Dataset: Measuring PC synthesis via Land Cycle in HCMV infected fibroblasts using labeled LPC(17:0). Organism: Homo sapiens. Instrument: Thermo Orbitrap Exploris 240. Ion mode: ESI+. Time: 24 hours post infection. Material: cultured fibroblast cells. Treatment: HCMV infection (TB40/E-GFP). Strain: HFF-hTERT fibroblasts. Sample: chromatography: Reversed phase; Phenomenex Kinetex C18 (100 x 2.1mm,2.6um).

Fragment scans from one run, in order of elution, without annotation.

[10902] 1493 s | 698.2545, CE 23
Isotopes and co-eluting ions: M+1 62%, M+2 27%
{86.9006, 203}  {87.8849, 207}  {101.0327, 180}  {146.0115, 194}  {152.8859, 231}  {168.9510, 197}  {202.0776, 999}  {228.9667, 253}  {248.2081, 185}  {295.1048, 276}.

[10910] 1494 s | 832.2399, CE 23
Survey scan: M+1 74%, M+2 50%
{107.9671, 81}  {149.0451, 86}  {202.0775, 366}  {221.0847, 83}  {228.9658, 567}  {239.0954, 115}  {281.0519, 189}  {283.2475, 71}  {292.1009, 99}  {299.0622, 245}  {355.0697, 999}  {359.0287, 117}  {387.6691, 89}  {415.0359, 104}  {429.0893, 188}  {486.3339, 84}  {503.1099, 101}  {508.8604, 81}  {700.0230, 79}.

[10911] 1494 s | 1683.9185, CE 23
{175.9147, 183}  {202.0782, 999}  {229.2214, 190}  {280.7456, 213}  {309.0969, 169}  {318.5187, 160}  {443.0146, 177}  {724.1912, 182}  {1194.1025, 214}  {1497.8976, 209}  {1649.1288, 204}.

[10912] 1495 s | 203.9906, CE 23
{73.9216, 168}  {104.9767, 148}  {125.0223, 147}  {202.0784, 713}  {203.9907, 999}.

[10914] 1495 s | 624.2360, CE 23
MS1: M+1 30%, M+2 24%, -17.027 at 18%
{88.9782, 330}  {201.0553, 219}  {202.0782, 999}  {203.0821, 238}  {220.9401, 250}  {228.9598, 247}  {228.9714, 267}  {274.1585, 282}.

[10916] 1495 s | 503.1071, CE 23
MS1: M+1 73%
{54.0082, 167}  {115.0694, 194}  {149.0452, 198}  {202.0777, 999}  {228.9599, 369}  {228.9721, 216}  {281.0518, 171}  {296.7998, 175}  {298.2831, 209}  {298.3036, 180}  {299.0630, 450}  {415.0379, 593}.

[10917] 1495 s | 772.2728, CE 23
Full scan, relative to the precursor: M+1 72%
{80.9479, 257}  {99.8524, 202}  {106.0573, 199}  {202.0777, 999}  {247.7555, 184}  {372.9702, 183}  {433.9847, 189}.

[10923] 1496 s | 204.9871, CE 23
{86.1116, 102}  {88.9782, 292}  {116.1087, 110}  {183.0344, 121}  {204.9868, 999}.

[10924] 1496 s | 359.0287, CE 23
{75.8769, 999}  {102.9051, 983}  {140.0488, 913}.

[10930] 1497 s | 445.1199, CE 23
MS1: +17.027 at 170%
{54.9675, 932}  {54.9692, 900}  {200.0629, 908}  {322.2222, 888}  {359.0280, 999}  {361.7023, 980}.

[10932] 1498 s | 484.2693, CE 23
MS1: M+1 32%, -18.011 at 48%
{66.0153, 398}  {121.0565, 396}  {228.9644, 999}  {243.2796, 340}  {285.3462, 385}  {325.6511, 445}  {403.9131, 394}  {484.2740, 895}.

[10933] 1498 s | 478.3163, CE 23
{72.9410, 816}  {131.9520, 999}  {207.1390, 785}  {228.9660, 968}  {341.3752, 875}  {436.4306, 820}.

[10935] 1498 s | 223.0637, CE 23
{107.0854, 187}  {121.1274, 160}  {157.9188, 152}  {172.9906, 145}  {223.0633, 999}.

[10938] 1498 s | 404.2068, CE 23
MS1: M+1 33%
{54.8912, 621}  {65.8979, 533}  {73.9774, 580}  {91.0904, 548}  {202.0890, 999}  {228.9637, 820}  {307.2601, 558}  {347.3238, 606}  {356.1834, 612}  {379.3023, 563}.

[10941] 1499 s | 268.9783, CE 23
{69.0950, 454}  {72.0575, 515}  {88.9783, 590}  {95.1175, 580}  {128.0851, 482}  {149.0615, 465}  {195.8377, 497}  {215.9626, 466}  {228.9629, 999}  {239.9078, 611}  {253.0117, 496}.

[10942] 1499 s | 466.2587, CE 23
{70.9406, 999}  {84.0588, 818}  {134.8252, 861}  {303.2862, 868}  {404.2910, 974}.

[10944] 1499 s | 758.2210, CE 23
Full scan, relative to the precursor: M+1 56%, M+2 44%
{149.0450, 99}  {167.0557, 129}  {202.0890, 86}  {221.0846, 173}  {225.0434, 143}  {228.9613, 77}  {228.9741, 62}  {239.0955, 231}  {239.1786, 57}  {281.0512, 334}  {295.1034, 68}  {299.0616, 999}  {341.0193, 95}  {355.0697, 509}  {359.0292, 362}  {415.0374, 470}  {429.0889, 620}  {502.7398, 51}  {503.1082, 501}  {638.4467, 55}  {668.2280, 60}  {711.7953, 62}.

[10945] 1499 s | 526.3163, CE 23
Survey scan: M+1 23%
{56.9950, 559}  {174.1808, 590}  {228.9700, 999}  {272.6996, 524}  {373.1351, 581}  {505.9659, 685}.

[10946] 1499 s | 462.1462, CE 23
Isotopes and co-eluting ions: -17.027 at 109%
{157.1193, 561}  {228.9643, 999}  {307.9788, 588}  {322.7520, 615}  {421.3152, 612}.

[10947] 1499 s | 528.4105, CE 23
{100.9036, 850}  {115.8447, 785}  {133.0868, 906}  {232.2340, 999}.

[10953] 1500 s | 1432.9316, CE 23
{202.0890, 999}  {228.9715, 916}  {551.5874, 656}  {1172.4076, 764}.

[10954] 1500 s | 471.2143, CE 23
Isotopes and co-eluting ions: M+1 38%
{71.1826, 169}  {88.6074, 138}  {97.2753, 148}  {107.2306, 138}  {118.0079, 119}  {228.9679, 150}  {234.4792, 131}  {284.3647, 122}  {471.2140, 999}.

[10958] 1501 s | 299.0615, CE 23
{60.0652, 913}  {73.9107, 760}  {109.9481, 983}  {143.0925, 947}  {225.1267, 999}  {244.1612, 854}  {274.7058, 812}.

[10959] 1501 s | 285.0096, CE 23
{63.0349, 117}  {177.8768, 148}  {187.1402, 103}  {207.1370, 137}  {220.1497, 111}  {228.9629, 999}.

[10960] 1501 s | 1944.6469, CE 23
{174.3386, 889}  {248.4755, 766}  {300.0424, 860}  {300.8660, 799}  {302.9510, 824}  {307.1188, 851}  {509.5196, 844}  {601.9656, 932}  {1111.5673, 999}  {1401.1903, 942}.

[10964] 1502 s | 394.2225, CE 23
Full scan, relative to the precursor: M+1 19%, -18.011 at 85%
{57.9808, 587}  {217.8011, 632}  {228.9242, 596}  {228.9695, 999}  {267.7965, 697}  {345.7088, 596}.

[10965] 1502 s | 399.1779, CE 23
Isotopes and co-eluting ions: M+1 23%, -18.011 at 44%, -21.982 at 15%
{50.0118, 21}  {152.9658, 21}  {172.1428, 27}  {185.8087, 22}  {228.9640, 24}  {334.4050, 23}  {365.3466, 22}  {399.1774, 999}.

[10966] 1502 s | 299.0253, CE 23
{225.1277, 999}  {293.0990, 497}.

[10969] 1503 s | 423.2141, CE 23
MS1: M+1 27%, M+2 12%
{53.2820, 70}  {68.6306, 61}  {71.5232, 63}  {73.0508, 61}  {111.7637, 69}  {148.8071, 60}  {173.6245, 63}  {177.3916, 63}  {423.2141, 999}.

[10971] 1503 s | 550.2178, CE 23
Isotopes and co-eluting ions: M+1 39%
{142.1346, 602}  {202.0891, 999}  {290.8142, 593}  {316.1187, 714}  {402.9391, 539}  {476.3496, 739}.

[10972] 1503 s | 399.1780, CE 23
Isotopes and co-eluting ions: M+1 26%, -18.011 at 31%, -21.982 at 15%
{56.9997, 809}  {64.9446, 790}  {71.0449, 999}  {82.0304, 808}  {153.8031, 757}  {164.0102, 872}  {380.4399, 786}.

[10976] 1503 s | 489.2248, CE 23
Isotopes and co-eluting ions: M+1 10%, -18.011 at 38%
{69.0823, 53}  {73.9739, 70}  {228.9749, 57}  {279.8188, 51}  {489.2248, 999}.

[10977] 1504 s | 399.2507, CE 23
{54.7762, 892}  {71.7162, 926}  {108.1824, 999}  {168.7437, 914}  {229.6752, 953}  {302.5762, 995}  {353.7065, 898}.

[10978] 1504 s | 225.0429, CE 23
{88.9783, 276}  {115.1554, 182}  {189.2117, 209}  {202.0657, 381}  {202.0891, 379}  {225.0429, 999}.

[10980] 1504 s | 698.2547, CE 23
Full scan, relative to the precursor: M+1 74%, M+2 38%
{95.5406, 600}  {155.5215, 599}  {255.6427, 669}  {369.1220, 999}  {405.7112, 556}  {499.8202, 690}.

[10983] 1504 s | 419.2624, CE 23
{57.9747, 578}  {88.9783, 999}  {105.1036, 658}  {167.1852, 600}  {169.8095, 611}  {223.1048, 709}  {228.9700, 621}.

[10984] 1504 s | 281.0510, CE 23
{85.9257, 571}  {225.8953, 650}  {228.9653, 821}  {281.0521, 999}.

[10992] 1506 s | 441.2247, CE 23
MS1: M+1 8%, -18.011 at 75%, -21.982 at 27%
{84.9616, 33}  {171.0426, 28}  {196.8301, 38}  {205.0657, 30}  {228.9590, 61}  {228.9721, 48}  {266.9948, 30}  {273.9116, 32}  {276.3115, 30}  {291.3181, 33}  {441.2242, 999}.

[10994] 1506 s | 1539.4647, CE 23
{150.5815, 391}  {162.9605, 454}  {228.9687, 999}  {271.0789, 465}  {360.7183, 471}  {361.0033, 488}  {437.0804, 506}  {455.6649, 428}  {521.6203, 510}  {640.9195, 532}  {841.0543, 434}  {1231.8010, 537}  {1340.7670, 468}.

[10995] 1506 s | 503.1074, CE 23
{89.9971, 404}  {101.9631, 446}  {125.8538, 369}  {198.2434, 433}  {228.9655, 554}  {266.2646, 421}  {281.0515, 424}  {299.0622, 999}  {411.3252, 523}  {415.0385, 962}.

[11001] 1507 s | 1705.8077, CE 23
{161.8730, 830}  {166.5390, 773}  {177.6998, 769}  {225.8963, 878}  {228.9659, 907}  {251.2635, 850}  {563.7587, 805}  {584.3827, 853}  {750.9520, 999}.

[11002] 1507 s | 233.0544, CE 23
{89.0087, 135}  {107.0311, 132}  {127.9856, 138}  {214.9196, 152}  {233.0541, 999}.

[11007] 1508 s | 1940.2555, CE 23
{165.5951, 616}  {219.5800, 564}  {228.9658, 999}  {328.5908, 739}  {455.0055, 679}  {652.7456, 639}  {825.3613, 609}  {987.3335, 718}  {1169.9178, 730}  {1280.7585, 610}  {1461.4727, 679}  {1765.1309, 769}  {1814.6820, 737}.

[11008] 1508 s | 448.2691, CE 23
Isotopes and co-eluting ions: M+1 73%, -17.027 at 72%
{86.8619, 839}  {109.1089, 757}  {151.1960, 889}  {170.0490, 875}  {176.2074, 812}  {207.7626, 853}  {267.0648, 906}  {284.0726, 999}  {342.3004, 865}.

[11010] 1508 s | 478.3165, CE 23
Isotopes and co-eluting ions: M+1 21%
{50.9774, 613}  {53.9654, 656}  {88.9780, 728}  {222.2762, 678}  {225.1796, 611}  {228.9583, 818}  {228.9708, 999}  {245.3045, 706}  {378.1905, 670}.

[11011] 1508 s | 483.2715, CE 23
{118.8394, 928}  {171.1908, 750}  {228.9577, 999}  {334.2595, 851}  {455.1639, 715}.

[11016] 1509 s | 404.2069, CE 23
{129.9786, 148}  {202.0775, 999}  {228.9608, 223}  {228.9745, 171}  {285.2201, 181}  {296.0490, 141}.

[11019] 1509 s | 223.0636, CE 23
{93.9525, 181}  {137.1391, 195}  {202.0774, 999}  {202.9301, 168}  {223.0637, 659}.

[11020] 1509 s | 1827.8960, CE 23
{201.1919, 214}  {202.0777, 999}  {222.7669, 197}  {229.2105, 239}  {269.0280, 200}  {300.3346, 200}  {383.6690, 239}  {457.1357, 188}  {471.4529, 206}  {530.5989, 220}  {538.0881, 206}  {699.8232, 219}  {842.4752, 233}  {1095.4552, 220}.

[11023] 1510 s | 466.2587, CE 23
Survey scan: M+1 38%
{67.0672, 145}  {100.9844, 146}  {202.0778, 999}  {223.2133, 146}.

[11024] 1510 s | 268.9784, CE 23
{54.2152, 159}  {57.7479, 165}  {90.0858, 140}  {202.0778, 999}  {228.9621, 270}.

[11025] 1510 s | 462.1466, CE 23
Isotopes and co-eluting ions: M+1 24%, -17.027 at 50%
{51.0172, 184}  {82.9181, 171}  {119.9238, 189}  {202.0777, 999}  {228.9635, 378}  {307.3744, 224}  {327.2432, 164}  {352.2656, 174}.

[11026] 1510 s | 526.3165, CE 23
{62.0201, 146}  {68.0094, 133}  {72.8761, 127}  {91.8642, 138}  {109.8592, 128}  {202.0773, 999}  {228.9650, 167}  {263.9516, 160}  {455.2341, 140}.

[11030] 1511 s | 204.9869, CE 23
{49.9740, 94}  {87.8620, 109}  {88.9783, 207}  {161.8883, 93}  {164.0845, 102}  {202.0777, 796}  {204.9869, 999}.

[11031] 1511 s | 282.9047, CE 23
{88.9268, 166}  {168.1720, 171}  {202.0774, 999}  {222.7431, 160}  {227.9832, 205}  {234.2577, 167}.

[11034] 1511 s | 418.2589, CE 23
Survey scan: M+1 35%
{125.0026, 606}  {209.7677, 521}  {228.9663, 999}  {243.2746, 615}  {325.8290, 553}.

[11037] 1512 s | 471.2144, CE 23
{83.9566, 188}  {129.9576, 204}  {202.0656, 350}  {228.9600, 195}  {276.7863, 182}  {317.3163, 208}  {351.0946, 210}  {471.2145, 999}.

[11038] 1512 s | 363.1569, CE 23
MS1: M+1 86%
{106.1154, 134}  {108.0458, 132}  {233.0541, 249}  {264.2848, 154}  {286.7047, 131}  {293.7861, 142}  {363.1567, 999}.

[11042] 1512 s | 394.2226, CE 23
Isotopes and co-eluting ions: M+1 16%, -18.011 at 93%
{88.9782, 999}  {101.9776, 823}  {117.1377, 934}.

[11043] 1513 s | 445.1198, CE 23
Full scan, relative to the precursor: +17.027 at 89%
{190.8432, 770}  {216.1323, 755}  {228.9668, 811}  {233.8475, 701}  {247.8504, 762}  {249.8256, 852}  {359.0286, 999}.

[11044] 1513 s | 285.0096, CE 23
{57.0740, 608}  {57.9154, 628}  {61.0681, 716}  {80.9904, 626}  {83.0919, 638}  {106.8665, 669}  {111.0957, 638}  {117.1162, 609}  {139.0765, 666}  {202.1103, 654}  {228.9672, 999}  {236.7358, 739}  {242.8991, 650}.

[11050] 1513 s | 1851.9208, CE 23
{151.7907, 607}  {202.0890, 999}  {208.8227, 598}  {228.7290, 572}  {228.9703, 750}  {347.6115, 523}  {494.5915, 552}  {713.5769, 590}  {960.7028, 600}  {1133.6749, 732}.

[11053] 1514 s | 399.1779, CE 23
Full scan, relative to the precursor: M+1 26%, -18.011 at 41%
{57.8984, 21}  {109.1074, 22}  {311.9408, 22}  {349.3958, 25}  {399.1775, 999}.
